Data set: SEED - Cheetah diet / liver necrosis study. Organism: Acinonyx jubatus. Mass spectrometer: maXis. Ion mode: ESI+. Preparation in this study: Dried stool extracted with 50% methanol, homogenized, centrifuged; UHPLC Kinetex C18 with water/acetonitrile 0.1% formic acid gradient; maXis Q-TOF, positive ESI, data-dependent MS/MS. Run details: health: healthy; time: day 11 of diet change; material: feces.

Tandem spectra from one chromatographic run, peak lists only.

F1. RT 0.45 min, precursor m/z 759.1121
Ion m/z | 121.0646 | 122.0686 | 138.0908 | 622.0300 | 623.0316 | 624.0314
Relative | 42 | 4 | 19 | 100 | 16 | 3

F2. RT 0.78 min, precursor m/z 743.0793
Ion m/z | 122.0585 | 644.0124 | 645.0106 | 646.0128
Relative | 15 | 100 | 14 | 5

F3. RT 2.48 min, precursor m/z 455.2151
Ion m/z | 116.0705 | 179.0808 | 180.0825 | 195.0775 | 196.0798 | 223.0717 | 224.0739 | 241.0825 | 294.1454 | 322.1364
Relative | 13 | 4 | 4 | 81 | 18 | 100 | 11 | 5 | 9 | 9

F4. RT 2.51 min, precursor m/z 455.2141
Ion m/z | 116.0711 | 133.0776 | 140.0642 | 149.0726 | 195.0768 | 196.0801 | 223.0715 | 224.0759 | 232.1414 | 276.1352 | 294.1454 | 322.1351
Relative | 16 | 6 | 5 | 5 | 79 | 9 | 100 | 26 | 5 | 5 | 10 | 12

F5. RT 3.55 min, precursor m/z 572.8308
Ion m/z | 86.0962 | 101.0726 | 124.1124 | 129.1032 | 130.0876 | 142.1244 | 187.1448 | 188.1484 | 212.0658 | 215.1398 | 229.0912 | 230.0761 | 260.1967 | 327.0902 | 344.0656 | 344.1228 | 412.1872 | 457.2029 | 474.3281
Relative | 5 | 6 | 5 | 9 | 9 | 10 | 100 | 9 | 6 | 16 | 13 | 6 | 7 | 5 | 4 | 19 | 7 | 6 | 6

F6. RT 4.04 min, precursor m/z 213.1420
Ion m/z | 69.0443 | 77.0052 | 84.9576 | 90.9032 | 95.0070 | 105.0363 | 111.0364 | 112.0391 | 113.0171 | 127.0319 | 129.0470 | 130.0512 | 131.0265 | 131.0440 | 131.9303 | 145.0424 | 146.0411 | 151.0682 | 177.0837 | 179.1019 | 195.1294 | 213.1413
Relative | 9 | 12 | 11 | 12 | 26 | 6 | 69 | 12 | 30 | 15 | 100 | 6 | 18 | 9 | 8 | 31 | 5 | 7 | 8 | 11 | 22 | 11

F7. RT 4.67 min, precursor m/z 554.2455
Ion m/z | 152.8813 | 413.2775 | 484.2442 | 500.2090 | 501.2011 | 502.2432 | 518.2252 | 536.2372 | 537.2377 | 538.2729 | 554.2458
Relative | 1 | 1 | 2 | 3 | 1 | 1 | 3 | 11 | 3 | 2 | 100

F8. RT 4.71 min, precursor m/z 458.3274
Ion m/z | 70.0659 | 458.3267
Relative | 33 | 100

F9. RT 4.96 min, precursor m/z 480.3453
Ion m/z | 426.3012 | 478.3322 | 480.3434
Relative | 3 | 100 | 17

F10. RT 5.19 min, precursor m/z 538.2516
Ion m/z | 502.2351 | 520.2385 | 521.2435 | 538.2509
Relative | 11 | 22 | 7 | 100

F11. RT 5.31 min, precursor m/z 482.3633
Ion m/z | 412.2823 | 413.2833 | 480.3510 | 482.3630
Relative | 3 | 3 | 11 | 100

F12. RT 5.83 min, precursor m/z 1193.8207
Ion m/z | 413.2671 | 414.2705 | 415.2741 | 431.2772 | 605.3968 | 605.8982 | 803.5425 | 804.5464
Relative | 100 | 26 | 4 | 3 | 4 | 3 | 14 | 7

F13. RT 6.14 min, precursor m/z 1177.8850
Ion m/z | 339.2694 | 357.2795 | 358.2828 | 359.2870 | 375.2897 | 376.2935 | 785.5924 | 786.5958
Relative | 6 | 100 | 26 | 4 | 17 | 5 | 12 | 6

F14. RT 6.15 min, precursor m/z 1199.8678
Ion m/z | 413.2671 | 414.2701 | 415.2821 | 416.2860 | 417.2892 | 433.2925 | 805.5590 | 807.5734 | 808.5781
Relative | 100 | 30 | 88 | 23 | 3 | 13 | 3 | 12 | 6

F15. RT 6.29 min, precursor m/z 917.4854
Ion m/z | 61.2110 | 917.4832
Relative | 23 | 100

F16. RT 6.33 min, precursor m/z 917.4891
Ion m/z | 169.0474 | 917.4868
Relative | 2 | 100

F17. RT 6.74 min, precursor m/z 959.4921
Ion m/z | 169.0495 | 170.0494 | 331.1065 | 485.1346 | 959.4963
Relative | 5 | 2 | 3 | 1 | 100

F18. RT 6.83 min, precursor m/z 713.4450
Ion m/z | 713.3656 | 713.4463 | 713.5448
Relative | 3 | 100 | 3

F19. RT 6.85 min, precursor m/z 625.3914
Ion m/z | 475.9936 | 477.9890 | 540.0081 | 558.0165 | 622.0290 | 623.0324 | 625.3938
Relative | 4 | 6 | 12 | 4 | 100 | 26 | 11

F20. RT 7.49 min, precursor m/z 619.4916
Ion m/z | 289.9455 | 290.9304 | 309.9551 | 321.2384 | 331.9562 | 336.9512 | 351.9631 | 353.9592 | 373.9677 | 393.9696 | 395.9649 | 411.9776 | 413.9772 | 415.9746 | 455.9895 | 457.9865 | 475.9935 | 477.9902 | 478.9853 | 540.0067 | 541.0087 | 558.0178
Relative | 4 | 5 | 4 | 10 | 8 | 4 | 10 | 5 | 4 | 19 | 4 | 4 | 13 | 13 | 16 | 4 | 19 | 34 | 4 | 100 | 8 | 27

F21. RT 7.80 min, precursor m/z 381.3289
Ion m/z | 111.0384 | 113.0172 | 127.0317 | 129.0488 | 130.0508 | 145.0432 | 347.2867 | 363.3212 | 364.3233 | 365.2987 | 366.3017 | 381.3300
Relative | 10 | 4 | 5 | 24 | 4 | 18 | 4 | 13 | 5 | 7 | 3 | 100

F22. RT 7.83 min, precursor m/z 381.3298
Ion m/z | 95.0062 | 111.0373 | 113.0157 | 127.0327 | 129.0478 | 131.0244 | 145.0435 | 146.0468 | 347.2896 | 363.3179 | 364.3252 | 365.2983 | 381.3290
Relative | 2 | 13 | 6 | 5 | 27 | 5 | 19 | 2 | 5 | 17 | 3 | 3 | 100

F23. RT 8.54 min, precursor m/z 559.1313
Ion m/z | 223.0651 | 225.0518 | 227.0391 | 281.0528 | 285.0118 | 287.0030 | 301.0600 | 355.0667 | 356.0676 | 357.0709 | 358.0718 | 417.0915 | 519.2657 | 559.1301
Relative | 8 | 5 | 5 | 3 | 6 | 3 | 5 | 6 | 3 | 5 | 4 | 3 | 4 | 100

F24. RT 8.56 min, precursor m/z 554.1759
Ion m/z | 199.1318 | 223.0642 | 225.0416 | 226.0449 | 266.9968 | 281.0542 | 285.0094 | 299.0603 | 300.0624 | 301.0635 | 311.2987 | 312.3023 | 355.0677 | 356.0818 | 371.1010 | 550.6287 | 551.6317 | 552.6368
Relative | 24 | 19 | 14 | 10 | 7 | 10 | 9 | 16 | 6 | 5 | 20 | 6 | 36 | 6 | 7 | 50 | 100 | 41

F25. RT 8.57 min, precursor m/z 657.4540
Ion m/z | 519.2516 | 657.4566
Relative | 6 | 100

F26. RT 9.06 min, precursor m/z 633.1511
Ion m/z | 223.0641 | 225.0554 | 226.0640 | 266.9983 | 268.9866 | 282.0552 | 283.2667 | 285.0105 | 286.0125 | 287.0081 | 299.0593 | 309.2803 | 311.2965 | 355.0768 | 356.0665 | 357.0684 | 358.0657 | 359.0316 | 361.0262 | 373.0983 | 631.5671 | 633.1511
Relative | 3 | 3 | 2 | 2 | 2 | 2 | 2 | 3 | 2 | 3 | 3 | 4 | 4 | 6 | 3 | 9 | 2 | 2 | 3 | 4 | 3 | 100

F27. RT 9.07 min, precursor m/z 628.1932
Ion m/z | 207.0320 | 223.0633 | 224.0632 | 225.0425 | 267.0006 | 281.0519 | 282.0558 | 285.0093 | 286.0123 | 297.0768 | 299.0610 | 300.0644 | 303.0215 | 341.0176 | 355.0695 | 356.0712 | 357.0680 | 359.0306 | 371.1021 | 372.1033 | 373.0920 | 429.0880
Relative | 9 | 40 | 9 | 21 | 10 | 16 | 6 | 30 | 6 | 7 | 34 | 10 | 5 | 12 | 100 | 36 | 14 | 22 | 19 | 7 | 6 | 8

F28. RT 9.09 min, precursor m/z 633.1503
Ion m/z | 223.0627 | 224.0643 | 225.0457 | 267.0009 | 281.0545 | 282.0552 | 283.0492 | 283.2671 | 285.0104 | 286.0127 | 287.0069 | 299.0626 | 301.0599 | 343.0137 | 355.0710 | 356.0671 | 357.0671 | 358.0729 | 359.0668 | 361.0275 | 373.0932 | 633.1507
Relative | 4 | 3 | 3 | 2 | 2 | 2 | 2 | 3 | 2 | 2 | 3 | 2 | 4 | 2 | 5 | 3 | 9 | 2 | 1 | 2 | 1 | 100

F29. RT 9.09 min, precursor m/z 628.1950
Ion m/z | 73.0481 | 149.0451 | 207.0347 | 223.0636 | 224.0620 | 225.0426 | 266.9995 | 281.0477 | 285.0130 | 286.0093 | 287.0049 | 299.0630 | 300.0590 | 341.0244 | 355.0704 | 356.0702 | 357.0712 | 359.0261 | 360.0286 | 371.1018 | 372.1008 | 429.0864
Relative | 8 | 12 | 8 | 63 | 12 | 22 | 19 | 13 | 20 | 7 | 7 | 40 | 9 | 8 | 100 | 32 | 17 | 19 | 8 | 22 | 6 | 11

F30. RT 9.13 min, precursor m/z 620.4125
Ion m/z | 289.9467 | 291.9389 | 309.9525 | 311.9500 | 331.9561 | 333.9490 | 351.9583 | 352.9439 | 353.9547 | 393.9718 | 395.9682 | 413.9765 | 415.9724 | 455.9886 | 457.9822 | 475.9956 | 477.9902 | 478.9785 | 540.0070 | 541.0132 | 558.0160 | 620.4144
Relative | 4 | 6 | 5 | 4 | 13 | 5 | 5 | 4 | 4 | 22 | 4 | 12 | 13 | 21 | 7 | 18 | 34 | 4 | 100 | 12 | 29 | 4

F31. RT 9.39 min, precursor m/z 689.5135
Ion m/z | 256.3134 | 285.8112 | 689.5192
Relative | 4 | 4 | 100

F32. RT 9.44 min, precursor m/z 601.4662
Ion m/z | 179.0073 | 284.8152 | 598.3914 | 601.4670
Relative | 3 | 4 | 3 | 100

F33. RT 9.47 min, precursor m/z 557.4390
Ion m/z | 80.9501 | 184.8905 | 199.1321 | 281.2648 | 557.4371
Relative | 5 | 8 | 5 | 4 | 100

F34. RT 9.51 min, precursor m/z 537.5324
Ion m/z | 184.8914 | 281.2947 | 282.2812 | 283.2839 | 299.3044 | 300.3026 | 318.7894 | 408.7832 | 498.2903
Relative | 12 | 26 | 100 | 23 | 14 | 7 | 5 | 6 | 5

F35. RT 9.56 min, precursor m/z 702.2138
Ion m/z | 73.0478 | 223.0651 | 224.0627 | 225.0456 | 266.9984 | 281.0522 | 282.0508 | 285.0085 | 297.0823 | 299.0632 | 300.0623 | 341.0173 | 355.0702 | 356.0702 | 357.0668 | 359.0287 | 360.0298 | 361.0280 | 371.1010 | 372.1011 | 429.0878 | 430.0876
Relative | 9 | 37 | 11 | 16 | 11 | 18 | 9 | 23 | 8 | 38 | 12 | 19 | 100 | 33 | 19 | 39 | 9 | 11 | 26 | 8 | 28 | 12

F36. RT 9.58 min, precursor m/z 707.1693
Ion m/z | 149.0460 | 223.0648 | 281.0494 | 283.0428 | 286.0088 | 299.0658 | 300.0641 | 301.0576 | 343.0194 | 355.0698 | 356.0748 | 357.0713 | 358.0683 | 359.0257 | 360.0302 | 361.0234 | 371.1013 | 372.1051 | 373.0901 | 431.0818 | 447.1177 | 707.1681
Relative | 2 | 4 | 3 | 2 | 2 | 5 | 2 | 3 | 2 | 7 | 7 | 8 | 3 | 3 | 2 | 4 | 2 | 2 | 2 | 3 | 2 | 100

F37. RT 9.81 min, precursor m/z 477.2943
Ion m/z | 91.0571 | 147.1178 | 184.8893 | 253.0418 | 254.0432 | 271.0529 | 307.1146 | 309.1042 | 310.1062 | 327.1202 | 365.1686 | 366.1701 | 421.2259 | 461.2575
Relative | 5 | 12 | 4 | 100 | 9 | 7 | 4 | 46 | 8 | 4 | 31 | 8 | 3 | 8

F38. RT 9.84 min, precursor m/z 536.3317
Ion m/z | 80.9503 | 184.8886 | 253.0410 | 256.2617 | 281.2959 | 282.2794 | 283.2827 | 284.2922 | 299.3077 | 309.1072 | 318.7937 | 336.8011 | 363.7857 | 364.1761 | 365.1678 | 366.1744 | 371.1628 | 408.7824 | 453.7776 | 497.2807 | 499.2781 | 534.4891
Relative | 6 | 6 | 19 | 5 | 29 | 100 | 22 | 6 | 13 | 40 | 13 | 6 | 8 | 4 | 42 | 11 | 4 | 6 | 8 | 5 | 5 | 4

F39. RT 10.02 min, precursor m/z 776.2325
Ion m/z | 149.0437 | 167.0569 | 223.0652 | 225.0427 | 281.0497 | 285.0104 | 297.0822 | 299.0628 | 300.0624 | 301.0595 | 341.0188 | 355.0710 | 356.0691 | 357.0700 | 359.0291 | 360.0293 | 361.0259 | 371.1013 | 372.0980 | 373.0963 | 429.0888 | 430.0897
Relative | 7 | 10 | 19 | 13 | 15 | 19 | 8 | 41 | 14 | 7 | 15 | 100 | 37 | 20 | 31 | 8 | 7 | 29 | 9 | 8 | 25 | 9

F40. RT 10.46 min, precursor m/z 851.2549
Ion m/z | 223.0636 | 225.0449 | 281.0504 | 285.0120 | 297.0833 | 299.0621 | 341.0164 | 355.0692 | 356.0711 | 357.0694 | 358.0672 | 359.0296 | 360.0285 | 361.0255 | 371.1014 | 372.1030 | 373.0983 | 429.0896 | 430.0927 | 431.0931 | 445.1216 | 447.1191
Relative | 27 | 9 | 11 | 13 | 11 | 29 | 15 | 100 | 39 | 21 | 8 | 26 | 9 | 8 | 40 | 14 | 11 | 21 | 11 | 7 | 12 | 7

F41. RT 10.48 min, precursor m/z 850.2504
Ion m/z | 167.0553 | 223.0643 | 225.0433 | 266.9984 | 281.0502 | 285.0095 | 286.0133 | 297.0836 | 299.0620 | 300.0631 | 341.0166 | 355.0706 | 356.0703 | 357.0682 | 359.0291 | 360.0300 | 371.1014 | 372.1020 | 429.0886 | 430.0858 | 431.0902 | 445.1191
Relative | 5 | 23 | 6 | 5 | 17 | 18 | 6 | 8 | 30 | 8 | 11 | 100 | 32 | 20 | 26 | 8 | 41 | 13 | 19 | 8 | 6 | 11

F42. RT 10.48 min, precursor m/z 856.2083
Ion m/z | 190.9031 | 223.0628 | 281.0480 | 299.0658 | 300.0583 | 301.0591 | 343.0176 | 355.0715 | 356.0724 | 357.0677 | 358.0665 | 359.0301 | 359.0682 | 360.0286 | 361.0271 | 371.1035 | 372.1055 | 373.1006 | 374.0999 | 429.0882 | 431.0880 | 856.2049
Relative | 5 | 10 | 6 | 10 | 7 | 10 | 6 | 28 | 20 | 29 | 14 | 10 | 6 | 5 | 11 | 9 | 11 | 8 | 7 | 5 | 6 | 100

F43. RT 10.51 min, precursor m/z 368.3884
Ion m/z | 114.0905 | 368.3883
Relative | 5 | 100

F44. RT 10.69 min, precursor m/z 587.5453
Ion m/z | 421.2288 | 558.0211 | 585.4611 | 587.5488
Relative | 7 | 12 | 7 | 100

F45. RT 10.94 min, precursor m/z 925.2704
Ion m/z | 149.0443 | 223.0633 | 281.0522 | 285.0115 | 297.0814 | 299.0631 | 341.0182 | 342.0190 | 355.0709 | 356.0697 | 357.0672 | 359.0290 | 360.0302 | 371.1003 | 372.1010 | 373.0937 | 429.0876 | 430.0931 | 431.0834 | 445.1218 | 446.1214 | 922.0092
Relative | 7 | 25 | 14 | 16 | 10 | 19 | 15 | 7 | 100 | 36 | 17 | 26 | 13 | 47 | 19 | 11 | 30 | 18 | 10 | 21 | 8 | 26

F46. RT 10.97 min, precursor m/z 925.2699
Ion m/z | 223.0645 | 224.0638 | 281.0533 | 285.0101 | 297.0822 | 299.0641 | 341.0177 | 355.0717 | 356.0690 | 357.0648 | 359.0285 | 360.0302 | 371.1021 | 372.1005 | 373.0970 | 429.0865 | 430.0955 | 431.0847 | 445.1211 | 446.1212 | 922.0120 | 923.0182
Relative | 20 | 8 | 15 | 15 | 8 | 22 | 16 | 100 | 35 | 24 | 29 | 10 | 44 | 18 | 11 | 23 | 13 | 8 | 8 | 9 | 38 | 16

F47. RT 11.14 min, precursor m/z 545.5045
Ion m/z | 82.9446 | 190.9035 | 298.3490 | 543.3946 | 545.5032
Relative | 12 | 12 | 18 | 16 | 100

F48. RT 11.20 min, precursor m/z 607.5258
Ion m/z | 283.2610 | 421.2339 | 605.4207 | 605.5323 | 607.5280
Relative | 17 | 6 | 31 | 7 | 100

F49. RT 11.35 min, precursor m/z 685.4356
Ion m/z | 685.4365
Relative | 100

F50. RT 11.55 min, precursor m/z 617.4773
Ion m/z | 393.9651 | 455.9865 | 477.9971 | 539.9979 | 558.0134 | 559.5180 | 560.5206 | 561.5292 | 615.5790
Relative | 4 | 4 | 7 | 11 | 6 | 100 | 41 | 8 | 16

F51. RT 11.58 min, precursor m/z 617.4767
Ion m/z | 540.0063 | 558.0221 | 559.5168 | 560.5198 | 561.5260 | 615.5773
Relative | 7 | 5 | 100 | 41 | 6 | 8

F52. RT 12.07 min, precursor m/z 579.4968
Ion m/z | 90.9737 | 208.8862 | 216.9211 | 218.9168 | 226.9531 | 576.4130 | 577.3828 | 579.4943
Relative | 7 | 6 | 18 | 8 | 7 | 6 | 7 | 100
